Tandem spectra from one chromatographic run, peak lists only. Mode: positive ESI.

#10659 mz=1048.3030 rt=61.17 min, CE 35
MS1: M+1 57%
peak_mz	461.241	487.359	580.984	600.903	868.511	885.383	1031.069
Height	40.99	71.73	26.86	64.01	100.00	80.22	83.54

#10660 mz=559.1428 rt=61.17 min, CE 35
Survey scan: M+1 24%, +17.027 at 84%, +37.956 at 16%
peak_mz	246.987	297.166	308.108	309.215	311.005	322.197	324.018	326.390	329.018	377.169	395.213	409.715	471.544	478.367	485.378	512.758	513.520	515.621	523.316	540.148	541.248	542.585
Height	6.57	8.51	12.81	5.90	8.12	8.07	5.42	5.57	6.62	6.94	12.56	6.56	6.17	100.00	5.26	11.51	7.39	7.76	12.72	29.96	42.92	14.59

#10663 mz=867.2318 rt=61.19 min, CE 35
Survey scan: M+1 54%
peak_mz	271.813	313.154	315.137	395.047	446.936	487.579	591.263	685.176	703.045	704.090	704.702	751.511	774.986	778.928	785.896	791.493	792.318	822.791	831.617	834.807	847.247	848.678
Height	28.25	15.52	25.12	22.38	25.90	36.77	29.54	31.74	16.61	17.98	33.94	19.04	19.10	25.63	16.53	14.37	15.52	17.80	24.74	27.15	25.93	100.00

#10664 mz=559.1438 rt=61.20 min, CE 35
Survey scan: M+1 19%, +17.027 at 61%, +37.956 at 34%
peak_mz	180.228	209.020	231.034	306.992	311.144	329.227	410.825	424.466	429.323	469.185	478.206	485.305	486.435	513.092	515.280	523.099	527.397	529.523	531.036	540.241	541.244	550.323
Height	12.88	8.50	15.71	8.93	14.94	14.17	8.92	12.83	10.99	11.74	100.00	33.08	11.91	9.38	27.49	30.30	10.00	15.60	11.19	26.49	48.05	12.74

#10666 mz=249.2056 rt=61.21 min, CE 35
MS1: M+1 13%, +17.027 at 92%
peak_mz	100.974	114.937	172.913	174.979	187.003	191.010	193.123	203.079	207.059	231.005
Height	5.67	29.39	100.00	9.40	2.72	2.56	2.17	2.47	2.78	15.16

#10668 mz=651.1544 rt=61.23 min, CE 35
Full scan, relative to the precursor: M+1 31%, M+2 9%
peak_mz	271.055	403.132	433.024	475.198	519.045	565.143
Height	100.00	2.06	5.18	3.00	57.03	4.54

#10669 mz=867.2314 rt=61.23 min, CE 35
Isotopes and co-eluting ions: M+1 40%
peak_mz	435.203	519.280	571.807	599.443	621.564	658.958	664.634	676.083	703.998	705.008	718.892	733.215	780.554	781.192	800.589	805.087	806.719	818.974	821.380	823.499	848.169	848.929
Height	15.99	11.89	42.21	25.78	19.47	11.06	12.71	9.43	9.43	100.00	36.87	16.81	10.24	16.83	13.51	11.13	15.84	20.12	17.49	13.76	34.45	60.01

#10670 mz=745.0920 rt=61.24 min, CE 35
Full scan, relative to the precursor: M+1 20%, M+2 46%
peak_mz	571.934	673.880	685.991	703.952	720.706	721.597
Height	2.30	3.59	2.20	100.00	2.72	12.62

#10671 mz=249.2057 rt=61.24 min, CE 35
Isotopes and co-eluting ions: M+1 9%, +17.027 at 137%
peak_mz	100.985	114.864	116.950	172.949	175.051	191.045	193.022	203.145	207.152	208.081	230.982
Height	3.67	32.06	10.71	100.00	7.26	2.74	5.25	3.22	2.88	2.65	15.49

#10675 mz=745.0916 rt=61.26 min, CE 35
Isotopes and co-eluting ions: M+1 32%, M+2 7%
peak_mz	571.973	673.961	686.100	703.872	721.096	721.708
Height	2.16	3.87	2.31	100.00	2.49	11.96

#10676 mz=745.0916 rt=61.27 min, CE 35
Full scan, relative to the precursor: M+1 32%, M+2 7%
peak_mz	572.396	657.067	674.710	687.072	704.249	704.900	721.708	722.421	727.116	728.604
Height	4.72	2.62	3.39	2.84	11.15	100.00	2.76	16.94	3.53	2.06

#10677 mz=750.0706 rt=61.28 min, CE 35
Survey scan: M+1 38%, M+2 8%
peak_mz	271.050	272.064	501.300	519.115	520.245	572.001	673.814	686.091	703.941	721.408
Height	23.13	2.47	2.08	11.44	3.23	2.62	7.21	2.71	100.00	11.16

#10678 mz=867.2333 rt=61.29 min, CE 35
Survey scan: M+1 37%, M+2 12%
peak_mz	271.206	335.312	421.094	454.158	503.338	521.254	600.223	654.606	668.252	686.940	691.629	703.297	704.935	735.214	781.487	789.480	802.462	807.712	811.432	831.209	848.211	849.224
Height	17.98	20.53	15.26	12.10	21.03	19.51	10.27	16.19	11.12	30.40	10.92	31.54	64.75	21.69	14.42	33.91	19.98	12.73	15.10	35.69	27.32	100.00

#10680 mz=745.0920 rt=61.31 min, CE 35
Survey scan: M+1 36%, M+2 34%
peak_mz	571.744	673.744	686.107	703.453	704.055	720.539	721.559	726.272	727.298
Height	2.70	4.06	3.04	13.64	100.00	3.38	16.05	2.98	2.50

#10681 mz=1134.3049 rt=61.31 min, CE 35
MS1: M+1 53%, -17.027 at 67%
peak_mz	555.394	586.339	631.528	634.347	889.557	924.714	1036.380	1084.063	1090.683	1115.324	1116.266
Height	26.42	61.08	58.69	83.50	38.18	100.00	19.48	35.64	25.85	36.16	27.86

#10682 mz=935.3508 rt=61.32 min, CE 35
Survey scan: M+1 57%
peak_mz	271.092	313.146	345.280	349.100	432.863	501.038	519.132	561.129	629.431	669.287	687.484	881.532	899.333	917.240
Height	65.38	3.72	2.21	2.02	8.71	2.22	100.00	2.17	2.63	7.93	5.91	2.65	2.62	23.85

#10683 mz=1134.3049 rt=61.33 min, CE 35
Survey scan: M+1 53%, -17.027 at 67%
peak_mz	387.169	433.103	705.583	864.687	899.528	933.664	1091.668	1107.844
Height	100.00	20.07	18.69	24.24	24.23	20.10	84.13	8.97

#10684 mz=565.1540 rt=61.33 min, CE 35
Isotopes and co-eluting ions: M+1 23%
peak_mz	271.043	403.174	433.106	529.019
Height	100.00	2.72	44.70	7.20

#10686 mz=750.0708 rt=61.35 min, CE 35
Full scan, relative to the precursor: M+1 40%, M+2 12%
peak_mz	271.104	519.109	572.146	673.853	703.923	721.326	722.039	731.321
Height	13.17	6.95	2.72	6.74	100.00	6.49	6.48	3.21

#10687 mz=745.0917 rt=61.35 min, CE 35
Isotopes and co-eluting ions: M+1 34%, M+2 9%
peak_mz	270.956	297.184	301.198	381.230	495.013	517.366	536.812	581.216	582.086	614.350	657.543	674.621	700.165	703.990	704.974	705.771	719.206	722.343	723.040	726.983	728.375	729.986
Height	3.47	2.92	3.28	2.59	2.82	2.65	2.90	3.01	5.66	3.30	3.41	3.30	6.34	9.67	100.00	3.06	3.12	20.53	4.09	3.85	5.25	5.13

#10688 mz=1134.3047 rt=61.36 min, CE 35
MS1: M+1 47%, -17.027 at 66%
peak_mz	644.559	781.504	789.223	921.413	1063.227	1083.592	1097.097	1115.722
Height	87.55	100.00	45.83	99.76	71.53	58.98	30.18	52.44

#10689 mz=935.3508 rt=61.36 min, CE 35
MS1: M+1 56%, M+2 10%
peak_mz	271.087	313.169	433.080	475.037	519.182	611.463	669.295	687.259	916.720	917.336
Height	40.14	3.11	10.33	2.51	100.00	2.21	9.62	8.60	2.62	20.46

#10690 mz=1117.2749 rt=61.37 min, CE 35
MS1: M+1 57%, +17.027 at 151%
peak_mz	348.974	405.002	561.943	617.118	649.266	696.952	705.470	706.213	823.380	838.389	878.546	918.844	941.460	954.755	963.091	969.647	1000.629	1018.566	1019.806	1020.406	1098.724
Height	31.15	19.26	35.28	100.00	32.79	34.74	45.39	24.01	15.31	29.44	12.79	28.05	15.95	16.09	16.24	12.98	23.91	70.07	41.26	12.19	53.61

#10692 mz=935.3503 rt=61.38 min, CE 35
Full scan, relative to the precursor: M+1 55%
peak_mz	271.140	313.216	349.261	433.157	475.127	519.128	561.052	629.397	651.341	669.405	687.415	899.122	917.333
Height	46.44	2.60	2.41	7.48	3.03	100.00	2.06	2.07	3.21	7.10	8.26	3.61	20.12

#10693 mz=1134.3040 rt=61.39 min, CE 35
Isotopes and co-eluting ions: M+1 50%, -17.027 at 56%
peak_mz	523.425	606.901	834.556	846.596	876.651	1115.728
Height	31.69	37.87	100.00	84.52	26.98	22.62

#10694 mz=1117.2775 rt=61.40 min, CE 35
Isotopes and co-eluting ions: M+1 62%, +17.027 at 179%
peak_mz	536.454	579.557	591.838	616.213	641.330	648.960	649.569	704.881	705.839	732.500	743.170	745.472	839.181	936.391	941.496	1018.690	1019.357	1020.076	1087.848	1096.775	1098.415	1102.709
Height	35.89	20.64	38.50	17.03	25.78	20.62	38.45	24.10	28.93	29.08	18.51	93.95	15.89	19.23	24.23	100.00	39.48	12.33	11.18	18.09	23.06	25.73

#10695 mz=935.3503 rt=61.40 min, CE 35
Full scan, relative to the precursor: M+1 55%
peak_mz	271.074	272.125	313.288	432.764	433.513	434.152	519.095	520.197	561.437	630.137	652.266	669.482	670.468	687.178	688.413	850.315	918.146
Height	54.15	22.09	5.24	5.62	4.01	5.24	100.00	88.82	4.08	3.52	3.46	3.51	13.17	3.45	10.53	4.38	29.79

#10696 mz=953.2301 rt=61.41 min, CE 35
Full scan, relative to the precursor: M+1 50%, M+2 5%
peak_mz	394.965	435.430	488.457	519.121	566.129	699.086	703.689	736.456	772.135	774.106	782.424	788.829	791.251	792.251	816.340	820.419	823.749	882.865	884.869	918.064	936.165
Height	39.14	45.43	22.92	12.11	20.70	8.97	14.54	26.86	47.58	16.05	15.22	5.83	31.76	100.00	23.77	12.16	30.03	22.25	23.85	41.31	46.80

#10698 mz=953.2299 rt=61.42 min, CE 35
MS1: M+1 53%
peak_mz	363.149	394.939	409.082	419.209	435.472	540.848	583.383	600.891	607.267	634.711	643.260	691.209	705.592	741.041	788.864	790.341	791.412	867.105	898.789	909.177	916.601	935.474
Height	13.06	100.00	13.96	9.19	10.25	22.86	21.18	21.44	11.47	11.47	16.94	13.12	13.51	19.06	9.67	7.31	30.96	8.26	10.13	26.86	6.79	18.75

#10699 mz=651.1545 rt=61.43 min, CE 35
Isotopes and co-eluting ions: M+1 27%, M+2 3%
peak_mz	271.069	272.074	404.240	434.123	476.135	519.383	520.201	564.943	566.073	634.279
Height	100.00	79.00	2.05	5.12	2.78	37.52	63.53	2.36	11.02	4.90

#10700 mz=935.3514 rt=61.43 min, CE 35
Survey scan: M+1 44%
peak_mz	271.014	272.099	313.345	381.392	433.125	434.080	466.069	475.011	502.077	519.112	520.090	560.980	615.163	615.946	669.490	670.385	687.366	688.305	694.421	789.222	893.154	918.261
Height	53.56	31.54	3.59	2.77	4.66	5.18	2.11	2.38	2.13	81.05	100.00	3.49	2.03	2.27	5.99	8.34	5.05	9.44	3.06	2.06	2.98	35.38

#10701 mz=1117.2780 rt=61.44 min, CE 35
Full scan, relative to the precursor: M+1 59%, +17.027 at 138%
peak_mz	322.027	583.159	585.225	599.289	616.984	648.409	669.904	671.482	705.803	745.844	825.520	918.730	936.866	943.384	954.076	954.902	964.057	997.697	1017.384	1024.675	1045.613	1073.627
Height	31.74	25.24	37.38	8.22	86.33	52.10	95.75	18.14	100.00	62.50	21.94	29.86	37.96	16.00	13.12	32.67	12.17	34.57	9.15	51.12	42.38	25.63

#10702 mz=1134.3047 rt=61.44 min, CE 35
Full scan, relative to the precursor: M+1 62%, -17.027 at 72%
peak_mz	395.141	574.254	701.439	753.080	770.663	803.368	833.264	838.354	870.886	1085.762	1089.366
Height	76.76	46.80	23.46	23.75	18.64	98.00	70.36	23.77	37.48	100.00	29.49

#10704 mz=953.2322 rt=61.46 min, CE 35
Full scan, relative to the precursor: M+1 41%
peak_mz	266.962	271.136	394.832	415.342	435.299	529.340	620.507	625.219	691.343	701.445	705.066	711.602	778.364	788.866	790.873	815.470	876.905	897.414	918.963	920.750	921.561	935.147
Height	55.91	62.60	100.00	47.49	78.66	59.67	34.06	75.00	82.42	32.64	32.67	64.70	94.53	63.48	32.62	50.83	46.17	62.84	41.02	49.85	51.76	68.55

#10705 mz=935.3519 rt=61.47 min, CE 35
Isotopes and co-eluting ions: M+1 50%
peak_mz	271.034	272.007	313.216	327.177	328.272	433.322	434.173	475.465	519.070	520.061	561.234	612.374	630.177	652.170	670.266	687.134	688.441	918.263
Height	48.68	22.07	4.20	2.30	2.32	6.98	3.53	2.31	100.00	88.48	2.90	2.05	2.36	6.10	10.36	4.20	13.42	28.39

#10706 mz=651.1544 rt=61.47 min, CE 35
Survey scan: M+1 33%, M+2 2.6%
peak_mz	271.083	272.122	404.193	433.107	434.176	475.147	476.179	519.317	520.190	566.134
Height	94.34	85.55	2.11	3.40	7.30	2.46	5.60	33.08	100.00	8.78

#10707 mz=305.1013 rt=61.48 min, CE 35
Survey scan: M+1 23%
peak_mz	203.002
Height	100.00

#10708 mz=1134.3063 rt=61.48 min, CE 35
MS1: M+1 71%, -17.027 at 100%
peak_mz	971.119	1073.011	1090.397	1091.451	1100.405
Height	63.62	100.00	38.13	38.04	60.50

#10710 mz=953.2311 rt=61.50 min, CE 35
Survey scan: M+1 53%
peak_mz	283.047	314.996	395.187	419.182	472.918	517.222	609.493	621.471	687.171	733.343	765.129	789.377	797.113	800.616	849.173	867.271	870.838	881.782	883.820	909.292	917.131	936.536
Height	13.33	24.58	100.00	10.99	14.56	14.45	16.33	12.19	19.79	11.90	11.55	12.15	12.07	13.82	12.37	13.07	11.68	14.44	21.48	21.94	21.00	18.65

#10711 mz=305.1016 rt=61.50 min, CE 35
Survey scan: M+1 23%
peak_mz	203.025
Height	100.00

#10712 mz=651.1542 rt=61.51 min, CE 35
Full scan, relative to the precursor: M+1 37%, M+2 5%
peak_mz	271.052	272.109	404.094	433.107	434.022	475.995	519.212	520.262	565.762	634.070
Height	100.00	87.55	2.54	2.24	6.17	7.46	30.18	90.28	8.62	4.24

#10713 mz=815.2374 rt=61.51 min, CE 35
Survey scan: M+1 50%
peak_mz	271.072	519.102	651.101	796.691	797.346
Height	6.07	5.75	100.00	5.51	5.77

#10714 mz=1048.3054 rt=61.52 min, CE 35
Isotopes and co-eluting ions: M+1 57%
peak_mz	501.251	557.213	738.762	755.141	823.484	849.103	850.266	853.481	868.691	885.191	886.850	913.342	918.267	932.307	962.453	970.088	1004.119	1029.339
Height	37.89	30.49	35.64	27.25	58.84	33.86	20.70	22.25	17.29	25.61	28.76	27.29	40.31	24.13	59.03	78.17	100.00	49.39

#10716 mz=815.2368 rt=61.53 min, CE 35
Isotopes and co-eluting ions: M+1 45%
peak_mz	271.052	519.108	651.108	797.078
Height	3.16	5.04	100.00	8.70

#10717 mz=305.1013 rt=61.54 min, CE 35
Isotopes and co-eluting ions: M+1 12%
peak_mz	202.972
Height	100.00

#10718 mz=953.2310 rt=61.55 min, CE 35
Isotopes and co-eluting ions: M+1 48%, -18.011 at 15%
peak_mz	309.180	395.365	435.157	519.448	614.091	644.121	660.329	673.426	683.224	684.416	706.057	774.502	789.331	789.957	791.269	821.798	868.561	888.395	910.488	918.099	924.032	935.951
Height	35.89	18.65	17.53	20.81	19.82	20.94	30.59	26.68	18.65	16.39	43.48	30.00	23.14	15.20	100.00	24.10	37.52	20.14	44.95	45.29	42.63	23.23

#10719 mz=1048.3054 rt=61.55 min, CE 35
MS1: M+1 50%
peak_mz	395.043	462.261	598.082	623.768	695.304	706.617	798.289	900.326	944.416	986.678	1004.392	1029.226	1030.225
Height	16.49	11.80	40.62	11.11	14.97	21.78	8.76	14.98	8.75	13.48	26.78	100.00	21.42

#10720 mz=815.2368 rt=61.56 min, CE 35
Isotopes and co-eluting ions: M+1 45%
peak_mz	272.168	435.534	520.068	650.994	652.069	669.255	730.013	798.117
Height	4.84	3.31	5.00	29.57	100.00	4.41	2.61	20.43

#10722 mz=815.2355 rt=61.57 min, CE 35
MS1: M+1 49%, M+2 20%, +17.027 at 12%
peak_mz	271.050	519.141	651.126	797.208
Height	2.63	5.96	100.00	7.93

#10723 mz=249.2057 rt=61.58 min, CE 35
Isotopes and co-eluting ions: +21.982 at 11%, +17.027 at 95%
peak_mz	100.941	114.837	117.041	173.152	174.959	193.226	203.138	207.171	213.102	231.066
Height	7.16	39.33	13.15	100.00	8.07	3.94	2.66	2.20	3.02	15.73

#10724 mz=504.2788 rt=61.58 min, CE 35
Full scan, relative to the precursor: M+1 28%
peak_mz	203.218	256.285	286.865	291.743	314.935	316.765	330.242	369.240	387.210	405.472	412.056	422.415	426.479	430.890	437.149	455.159	460.421	468.799	474.371	476.299	486.168	487.294
Height	14.47	11.22	11.23	14.25	14.05	23.71	19.80	13.64	15.71	16.64	28.39	46.68	11.80	12.12	12.31	22.41	38.45	52.00	13.12	14.61	100.00	50.59

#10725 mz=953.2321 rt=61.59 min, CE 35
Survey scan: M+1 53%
peak_mz	298.917	395.110	541.891	564.280	573.010	627.156	665.066	685.147	692.538	706.206	727.008	790.027	791.353	792.172	795.098	820.541	871.703	893.619	913.051	916.134	918.576	935.579
Height	20.51	54.69	47.49	29.54	17.33	24.95	20.39	35.62	33.76	100.00	15.80	64.26	20.36	87.40	60.06	94.29	18.80	38.26	18.75	18.75	36.04	32.62

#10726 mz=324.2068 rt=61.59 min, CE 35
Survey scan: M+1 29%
peak_mz	212.123	268.124
Height	2.83	100.00

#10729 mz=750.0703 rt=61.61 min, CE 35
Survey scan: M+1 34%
peak_mz	271.003	519.210	571.894	673.972	703.914	721.650
Height	5.44	2.88	3.88	5.99	100.00	10.59

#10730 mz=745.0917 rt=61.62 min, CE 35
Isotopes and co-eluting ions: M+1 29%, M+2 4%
peak_mz	573.069	657.002	674.432	675.127	703.922	705.036	722.090	722.882	727.211
Height	3.20	2.24	2.52	2.02	10.66	100.00	11.33	8.78	2.25

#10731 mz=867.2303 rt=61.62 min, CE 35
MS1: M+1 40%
peak_mz	272.168	605.125	618.883	667.071	669.197	674.067	704.909	705.582	719.621	720.952	725.286	735.212	768.089	788.852	801.266	806.588	807.261	831.083	835.167	836.854	838.674	849.276
Height	9.89	20.53	10.44	12.73	14.44	20.46	100.00	14.55	16.96	8.73	34.18	33.74	14.86	10.97	26.29	20.78	14.81	14.45	11.02	23.54	13.32	18.37

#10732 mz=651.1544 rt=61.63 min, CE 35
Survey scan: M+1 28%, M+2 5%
peak_mz	191.116	271.044	272.033	273.074	404.039	433.005	434.019	435.182	475.329	476.206	477.159	519.201	520.218	521.180	567.166	609.310	635.177
Height	2.39	100.00	70.70	50.39	2.14	3.02	3.03	5.71	2.72	3.11	4.90	23.71	45.46	68.99	8.58	3.64	4.98

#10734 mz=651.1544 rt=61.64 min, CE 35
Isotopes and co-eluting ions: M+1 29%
peak_mz	271.065	433.113	475.078	519.051	565.177
Height	100.00	5.50	3.52	60.40	5.81

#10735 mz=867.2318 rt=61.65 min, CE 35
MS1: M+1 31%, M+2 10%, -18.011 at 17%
peak_mz	271.067	303.128	467.854	506.246	542.525	553.274	605.371	620.455	633.964	648.834	675.418	681.591	683.405	691.266	705.085	721.639	730.671	765.256	781.271	800.554	837.087	849.069
Height	100.00	23.47	29.20	22.41	35.13	21.07	64.79	61.87	43.04	83.59	33.57	24.07	41.99	25.20	61.04	47.36	21.08	21.06	27.88	22.41	43.16	86.13

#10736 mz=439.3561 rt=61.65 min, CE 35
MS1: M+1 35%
peak_mz	135.085	189.213	191.057	201.069	203.211	205.108	217.235	221.213	231.169	247.063	249.046	261.109	267.058	271.238	275.192	295.263	346.242	365.267	379.282	381.362	393.377	421.307
Height	4.60	7.73	100.00	13.79	44.73	11.04	10.40	3.04	7.68	11.47	16.52	5.09	3.82	2.38	3.60	3.08	2.40	3.09	2.66	2.88	33.13	23.11

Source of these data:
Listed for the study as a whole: Petroselinum crispum, blank sample
Acquired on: LTQ-FT (Thermo Fisher Scientific)
Sample: organism: Petroselinum crispum; tissue: shoot; treatment: greenhouse grown
Data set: LC-MS analysis of parsley
Repository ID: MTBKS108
